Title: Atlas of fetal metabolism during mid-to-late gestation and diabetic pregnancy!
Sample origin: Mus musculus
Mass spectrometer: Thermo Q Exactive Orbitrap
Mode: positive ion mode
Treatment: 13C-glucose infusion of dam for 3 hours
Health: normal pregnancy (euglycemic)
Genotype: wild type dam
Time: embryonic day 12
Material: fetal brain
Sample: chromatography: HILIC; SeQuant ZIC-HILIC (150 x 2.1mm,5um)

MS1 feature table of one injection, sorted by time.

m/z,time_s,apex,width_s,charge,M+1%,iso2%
453.900,1002,7.1e3,177,-,-,-
419.913,1002,5.5e3,93,-,-,-
198.016,1002,5.3e3,66,-,-,-
138.066,1002,4.4e3,73,-,-,-
379.898,1002,4.1e3,42,-,-,-
199.979,1006,7.2e3,195,-,-,-
203.052,1006,5.6e3,132,-,-,-
316.989,1006,5.2e3,86,-,-,-
154.085,1006,4.8e3,97,-,-,-
155.117,1006,4.0e3,31,-,-,-
260.996,1009,6.6e3,138,-,-,-
185.153,1009,5.3e3,114,-,-,-
141.065,1009,5.2e3,118,-,-,-
182.117,1009,5.1e3,28,-,-,-
384.219,1009,4.7e3,55,-,-,-
118.090,1009,4.2e3,45,-,-,-
257.151,1013,2.2e4,108,-,-,-
102.013,1013,7.4e3,208,-,-,-
450.008,1013,7.2e3,195,-,-,-
538.836,1013,6.7e3,135,-,-,-
299.955,1013,5.6e3,107,-,-,-
282.971,1013,5.0e3,48,-,-,-
304.935,1013,4.5e3,72,-,-,-
197.016,1016,7.9e4,212,-,-,-
173.016,1016,1.7e4,198,-,-,-
277.956,1016,1.2e4,209,-,-,-
157.028,1016,1.1e4,335,-,-,-
156.002,1016,8.8e3,170,-,-,-
239.963,1016,8.3e3,272,-,-,-
180.002,1016,7.5e3,167,-,-,-
155.989,1016,5.4e3,156,-,-,-
174.013,1016,4.7e3,42,-,-,-
219.970,1016,4.6e3,41,-,-,-
382.198,1016,4.3e3,28,-,-,-
352.919,1016,4.2e3,28,-,-,-
269.003,1020,1.3e4,184,-,-,-
247.981,1020,9.8e3,191,-,-,-
223.985,1020,5.5e3,52,-,-,-
161.049,1020,5.1e3,128,-,-,-
128.081,1020,4.3e3,38,-,-,-
143.039,1023,1.6e5,261,-,-,-
273.958,1023,5.4e4,209,-,-,-
212.125,1023,4.8e4,35,-,-,-
212.135,1023,1.8e4,45,-,-,-
212.050,1023,1.5e4,38,-,-,-
257.148,1023,1.4e4,169,-,-,-
337.939,1023,7.6e3,177,-,-,-
175.107,1023,5.0e3,59,-,-,-
174.075,1023,4.8e3,167,-,-,-
375.900,1023,4.1e3,62,-,-,-
96.957,1027,1.1e4,343,-,-,-
437.896,1027,7.5e3,192,-,-,-
222.964,1027,5.0e3,17,-,-,-
418.891,1030,2.3e4,209,1,22,-
174.000,1030,1.9e4,202,-,-,-
124.041,1030,9.2e3,59,-,-,-
253.146,1030,5.6e3,48,-,-,-
212.080,1034,2.2e4,155,-,-,-
212.054,1034,1.6e4,31,-,-,-
199.995,1034,1.5e4,184,-,-,-
196.966,1034,1.0e4,160,-,-,-
212.063,1037,3.5e4,17,-,-,-
137.983,1037,3.4e4,308,-,-,-
374.901,1037,2.9e4,202,-,-,-
274.942,1037,1.8e4,181,-,-,-
300.921,1037,1.3e4,216,-,-,-
212.073,1037,1.2e4,97,-,-,-
438.838,1037,7.4e3,184,-,-,-
356.004,1040,7.0e3,202,-,-,-
95.040,1040,6.1e3,101,-,-,-
445.162,1040,5.5e3,59,-,-,-
120.023,1044,1.3e4,222,-,-,-
261.945,1044,6.1e3,174,-,-,-
215.972,1048,9.2e3,202,-,-,-
536.860,1048,6.1e3,122,-,-,-
282.923,1048,5.0e3,28,-,-,-
140.958,1048,4.6e3,52,-,-,-
275.955,1048,4.2e3,52,-,-,-
110.071,1048,4.2e3,38,-,-,-
203.955,1051,3.0e4,285,-,-,-
340.914,1051,2.5e4,128,-,-,-
422.862,1051,1.6e4,55,-,-,-
178.968,1051,1.1e4,114,-,-,-
187.944,1051,1.0e4,41,-,-,-
161.998,1051,6.3e3,222,-,-,-
400.882,1051,6.2e3,188,-,-,-
240.917,1051,5.1e3,45,-,-,-
120.972,1055,4.8e4,292,1,11,-
212.117,1055,1.1e4,45,-,-,-
340.027,1055,5.8e3,212,-,-,-
230.174,1055,5.3e3,152,-,-,-
211.168,1055,4.1e3,32,-,-,-
186.045,1055,4.1e3,38,-,-,-
219.982,1058,3.8e4,202,-,-,-
212.057,1058,3.2e4,24,-,-,-
136.949,1058,1.8e4,159,-,-,-
306.927,1058,1.0e4,49,-,-,-
258.927,1058,4.8e3,25,-,-,-
226.106,1058,3.8e3,25,-,-,-
212.176,1062,4.4e4,76,-,-,-
296.924,1062,3.5e4,125,-,-,-
162.928,1062,3.2e4,215,-,-,-
195.982,1062,3.1e4,173,-,-,-
162.070,1062,1.4e4,236,-,-,-
188.941,1062,1.3e4,48,-,-,-
378.872,1062,1.2e4,56,-,-,-
384.903,1062,9.2e3,128,-,-,-
218.894,1062,8.9e3,156,-,-,-
222.945,1062,8.2e3,163,-,-,-
252.048,1062,7.8e3,241,-,-,-
458.883,1062,7.6e3,63,-,-,-
212.067,1062,7.2e3,24,-,-,-
260.911,1062,6.0e3,38,-,-,-
159.101,1062,5.4e3,128,-,-,-
244.901,1062,5.0e3,28,-,-,-
187.143,1062,4.5e3,42,-,-,-
272.031,1062,4.4e3,24,-,-,-
462.144,1062,4.2e3,48,-,-,-
126.052,1065,1.8e4,142,-,-,-
340.039,1065,1.3e4,45,-,-,-
198.961,1065,8.6e3,63,-,-,-
528.827,1065,7.7e3,41,-,-,-
462.855,1065,7.6e3,45,-,-,-
122.969,1065,6.8e3,128,-,-,-
186.943,1068,8.9e4,52,-,-,-
202.921,1068,7.6e4,48,-,-,-
164.929,1068,3.7e4,62,-,-,-
218.947,1068,3.3e4,52,-,-,-
212.173,1068,2.3e4,34,-,-,-
362.896,1068,2.1e4,45,-,-,-
406.885,1068,1.9e4,41,-,-,-
262.937,1068,1.3e4,48,-,-,-
524.855,1068,9.7e3,38,-,-,-
424.021,1068,6.7e3,24,-,-,-
278.926,1068,6.5e3,66,-,-,-
200.950,1068,6.1e3,45,-,-,-
188.026,1068,5.9e3,24,-,-,-
167.046,1068,5.8e3,94,-,-,-
608.836,1068,5.5e3,21,-,-,-
288.251,1068,4.7e3,48,-,-,-
226.935,1072,6.8e4,41,1,11,15
296.050,1072,1.8e4,83,-,-,-
212.053,1072,1.4e4,24,-,-,-
284.919,1072,1.1e4,27,-,-,-
328.908,1072,1.1e4,38,-,-,-
384.878,1072,8.8e3,31,-,-,-
490.867,1072,7.5e3,24,-,-,-
300.909,1072,6.8e3,31,-,-,-
450.848,1072,6.8e3,13,-,-,-
240.929,1072,6.5e3,17,-,-,-
280.910,1072,6.4e3,27,-,-,-
396.873,1072,5.5e3,17,-,-,-
146.925,1072,5.3e3,31,-,-,-
240.942,1072,4.5e3,14,-,-,-
266.921,1072,3.9e3,21,-,-,-
292.906,1075,4.8e4,27,1,13,13
268.892,1075,4.4e4,38,-,-,-
206.942,1075,4.3e4,55,-,-,-
358.878,1075,3.4e4,24,-,-,-
250.932,1075,2.6e4,55,-,-,-
308.884,1075,2.5e4,31,-,-,-
226.903,1075,1.7e4,31,-,-,-
186.911,1075,1.6e4,41,-,-,-
212.137,1075,1.4e4,27,-,-,-
362.021,1075,1.4e4,41,-,-,-
306.900,1075,8.7e3,24,-,-,-
204.922,1075,7.5e3,28,-,-,-
550.809,1075,5.3e3,17,-,-,-
484.893,1079,4.8e4,44,-,-,-
212.125,1079,2.9e4,55,-,-,-
312.906,1079,2.9e4,24,-,-,-
398.870,1079,2.6e4,20,-,-,-
464.842,1079,2.3e4,20,-,-,-
374.855,1079,1.9e4,24,-,-,-
356.895,1079,1.7e4,38,-,-,-
530.812,1079,1.5e4,17,-,-,-
414.847,1079,1.4e4,24,-,-,-
286.927,1079,1.3e4,41,-,-,-
402.013,1079,1.2e4,24,-,-,-
266.895,1079,9.9e3,20,-,-,-
570.806,1079,9.8e3,20,-,-,-
546.790,1079,8.7e3,13,-,-,-
168.043,1079,7.0e3,128,-,-,-
139.029,1079,5.8e3,97,-,-,-
195.976,1079,4.9e3,97,-,-,-
378.877,1082,2.3e4,24,-,-,-
444.849,1082,1.4e4,31,-,-,-
506.849,1082,8.9e3,14,-,-,-
440.874,1082,8.3e3,62,-,-,-
244.226,1085,4.7e3,41,-,-,-
447.344,1085,4.7e3,66,-,-,-
128.081,1085,4.5e3,24,-,-,-
528.853,1089,1.1e4,27,-,-,-
531.813,1089,6.5e3,14,-,-,-
432.235,1089,4.9e3,55,-,-,-
968.772,1092,6.3e4,27,-,-,-
758.817,1092,6.0e4,27,-,-,-
601.844,1092,3.3e4,31,-,-,-
614.808,1092,3.0e4,35,-,-,-
552.808,1092,2.9e4,35,-,-,-
831.808,1092,2.4e4,27,-,-,-
915.790,1092,2.0e4,24,-,-,-
116.082,1092,1.6e4,52,-,-,-
885.292,1092,1.4e4,24,2,114,-
927.283,1092,1.3e4,24,-,-,-
957.781,1092,1.3e4,21,-,-,-
728.318,1092,1.2e4,20,-,-,-
517.862,1092,1.1e4,27,-,-,-
748.327,1092,1.0e4,24,-,-,-
790.318,1092,1.0e4,14,-,-,-
537.871,1092,9.7e3,17,-,-,-
896.281,1092,9.0e3,17,-,-,-
219.098,1092,6.6e3,37,-,-,-
716.826,1096,1.4e5,31,1,13,-
884.790,1096,9.3e4,27,1,17,-
140.971,1096,8.1e4,69,-,-,-
256.057,1096,5.7e4,83,-,-,-
705.835,1096,5.4e4,27,-,-,-
842.799,1096,5.3e4,27,1,18,-
676.807,1096,4.6e4,35,-,-,-
926.781,1096,4.5e4,24,-,-,-
769.808,1096,4.4e4,24,-,-,-
811.799,1096,4.4e4,27,-,-,-
822.789,1096,4.3e4,27,-,-,-
212.032,1096,4.2e4,27,-,-,-
747.826,1096,4.2e4,27,-,-,-
643.835,1096,3.9e4,27,-,-,-
906.772,1096,3.8e4,27,-,-,-
590.853,1096,3.7e4,31,-,-,-
895.781,1096,3.4e4,27,-,-,-
128.957,1096,3.1e4,28,-,-,-
228.950,1096,2.8e4,65,-,-,-
559.853,1096,2.6e4,24,-,-,-
979.763,1096,2.6e4,21,-,-,-
873.799,1096,2.4e4,24,-,-,-
780.798,1096,2.4e4,24,-,-,-
612.834,1096,2.2e4,27,-,-,-
864.780,1096,2.2e4,24,-,-,-
166.974,1096,2.2e4,69,-,-,-
216.065,1096,2.0e4,72,-,-,-
636.791,1096,1.9e4,27,-,-,-
760.789,1096,1.9e4,27,-,-,-
257.098,1096,1.8e4,34,-,-,-
405.197,1096,1.5e4,285,-,-,-
665.816,1096,1.3e4,24,-,-,-
717.327,1096,1.2e4,27,-,-,-
633.345,1096,1.1e4,27,-,-,-
833.780,1096,1.1e4,17,-,-,-
791.789,1096,1.0e4,21,-,-,-
658.770,1096,1.0e4,21,-,-,-
581.834,1096,9.9e3,24,-,-,-
706.336,1096,9.9e3,24,-,-,-
938.273,1096,9.4e3,17,-,-,-
622.355,1096,8.9e3,17,-,-,-
980.263,1096,7.9e3,14,-,-,-
115.075,1096,7.2e3,323,-,-,-
342.168,1096,4.9e3,34,-,-,-
340.880,1099,2.3e5,35,1,4,-
526.880,1099,2.1e5,35,1,8,5
212.935,1099,2.0e5,24,-,-,-
402.880,1099,1.6e5,35,1,5,-
252.927,1099,1.6e5,24,-,-,-
632.844,1099,1.5e5,31,1,10,-
548.862,1099,1.3e5,35,1,8,-
800.808,1099,1.2e5,27,1,15,-
486.862,1099,1.2e5,35,1,6,-
464.880,1099,1.2e5,31,1,7,-
380.872,1099,9.8e4,35,-,-,-
424.862,1099,9.1e4,35,-,-,-
570.844,1099,8.9e4,35,1,9,-
654.826,1099,8.4e4,31,1,10,-
610.862,1099,7.8e4,35,-,-,-
446.844,1099,7.7e4,35,-,-,-
674.835,1099,7.1e4,27,1,9,-
128.936,1099,7.0e4,31,-,-,-
694.844,1099,6.9e4,35,-,-,-
208.937,1099,6.3e4,24,-,-,-
663.844,1099,5.4e4,27,-,-,-
738.808,1099,5.4e4,27,-,-,-
685.826,1099,5.0e4,27,-,-,-
778.826,1099,4.7e4,35,-,-,-
727.817,1099,4.4e4,27,-,-,-
621.853,1099,4.3e4,31,-,-,-
853.790,1099,4.1e4,27,-,-,-
142.005,1099,4.1e4,69,-,-,-
592.825,1099,4.0e4,35,-,-,-
180.963,1099,3.9e4,55,-,-,-
128.958,1099,3.8e4,24,-,-,-
789.817,1099,3.4e4,27,-,-,-
937.772,1099,3.1e4,27,-,-,-
358.891,1099,3.1e4,24,-,-,-
698.790,1099,2.9e4,35,-,-,-
128.970,1099,2.9e4,31,-,-,-
486.836,1099,2.6e4,35,-,-,-
530.827,1099,2.5e4,27,-,-,-
696.817,1099,2.4e4,27,-,-,-
946.791,1099,2.4e4,27,-,-,-
128.962,1099,2.1e4,18,-,-,-
104.008,1099,2.0e4,24,-,-,-
990.754,1099,1.9e4,27,-,-,-
948.762,1099,1.9e4,21,-,-,-
143.984,1099,1.7e4,41,-,-,-
623.826,1099,1.7e4,20,-,-,-
843.300,1099,1.7e4,21,2,56,-
782.772,1099,1.6e4,35,-,-,-
128.960,1099,1.5e4,21,-,-,-
707.806,1099,1.5e4,24,-,-,-
969.273,1099,1.5e4,17,-,-,-
801.310,1099,1.5e4,21,2,122,-
186.956,1099,1.4e4,18,-,-,-
128.944,1099,1.4e4,21,-,-,-
917.762,1099,1.4e4,21,-,-,-
928.753,1099,1.3e4,24,-,-,-
759.318,1099,1.2e4,24,-,-,-
675.337,1099,1.2e4,20,2,54,-
770.309,1099,1.1e4,21,-,-,-
749.799,1099,1.1e4,21,-,-,-
875.771,1099,1.1e4,24,-,-,-
854.292,1099,1.0e4,17,-,-,-
664.345,1099,1.0e4,21,-,-,-
591.354,1099,9.4e3,14,-,-,-
686.327,1099,9.3e3,21,-,-,-
314.901,1099,8.6e3,14,-,-,-
592.798,1099,8.1e3,24,-,-,-
644.337,1099,7.3e3,14,-,-,-
70.316,1099,7.2e3,21,-,-,-
79.647,1099,6.0e3,14,-,-,-
442.898,1103,6.5e4,28,-,-,-
105.042,1103,4.8e4,31,-,-,-
147.997,1103,4.4e4,24,-,-,-
508.844,1103,4.1e4,35,-,-,-
579.862,1103,2.4e4,31,-,-,-
862.808,1103,2.3e4,27,-,-,-
184.960,1103,2.3e4,69,-,-,-
168.953,1103,2.1e4,24,-,-,-
168.887,1103,2.0e4,24,-,-,-
168.951,1103,1.4e4,24,-,-,-
844.771,1103,1.3e4,21,-,-,-
720.772,1103,1.2e4,31,-,-,-
168.936,1103,9.7e3,31,-,-,-
165.011,1103,9.4e3,31,-,-,-
82.026,1103,8.8e3,14,-,-,-
804.753,1103,8.8e3,24,-,-,-
118.005,1103,7.4e3,76,-,-,-
128.969,1106,7.1e4,21,-,-,-
168.969,1106,3.0e4,24,-,-,-
724.812,1106,2.1e4,14,-,-,-
808.795,1106,1.6e4,14,-,-,-
128.973,1106,1.2e4,24,-,-,-
128.993,1110,3.8e4,21,-,-,-
732.799,1110,3.3e4,14,-,-,-
816.781,1110,2.5e4,14,-,-,-
682.821,1110,2.0e4,14,-,-,-
766.803,1110,1.7e4,21,-,-,-
735.803,1110,1.4e4,14,-,-,-
693.812,1110,1.3e4,14,-,-,-
250.890,1113,2.3e5,17,-,-,-
312.890,1113,1.3e5,17,-,-,-
290.882,1113,9.9e4,17,-,-,-
334.872,1113,9.1e4,17,-,-,-
396.872,1113,6.4e4,14,-,-,-
542.854,1113,6.1e4,14,-,-,-
356.854,1113,4.6e4,14,-,-,-
648.818,1113,3.6e4,14,-,-,-
564.836,1113,3.6e4,14,-,-,-
374.890,1113,3.5e4,17,-,-,-
418.854,1113,3.1e4,14,-,-,-
268.901,1113,2.8e4,21,-,-,-
502.836,1113,2.7e4,14,-,-,-
396.846,1113,2.7e4,11,-,-,-
480.854,1113,2.5e4,14,-,-,-
144.945,1113,2.2e4,35,-,-,-
458.872,1113,1.8e4,14,-,-,-
144.881,1113,1.7e4,28,-,-,-
440.836,1113,1.6e4,14,-,-,-
228.909,1117,6.5e4,21,-,-,-
290.908,1117,5.9e4,21,-,-,-
558.828,1117,4.5e4,14,-,-,-
186.917,1117,4.3e4,21,-,-,-
372.828,1117,3.0e4,17,-,-,-
144.921,1117,2.2e4,21,-,-,-
84.911,1117,1.9e4,34,-,-,-
252.888,1117,1.7e4,14,-,-,-
224.911,1117,1.7e4,31,-,-,-
112.980,1117,1.3e4,31,-,-,-
228.005,1117,1.2e4,48,-,-,-
266.864,1120,2.1e5,21,-,-,-
328.864,1120,9.9e4,21,-,-,-
306.856,1120,6.3e4,17,-,-,-
350.846,1120,5.9e4,17,-,-,-
574.802,1120,4.2e4,14,-,-,-
412.846,1120,4.0e4,14,-,-,-
156.945,1120,2.8e4,45,-,-,-
268.862,1120,2.8e4,24,-,-,-
390.864,1120,2.5e4,21,-,-,-
474.846,1120,1.9e4,14,-,-,-
222.916,1120,1.3e4,17,-,-,-
330.862,1120,1.2e4,14,-,-,-
78.948,1120,1.0e4,31,-,-,-
366.820,1123,4.7e4,24,-,-,-
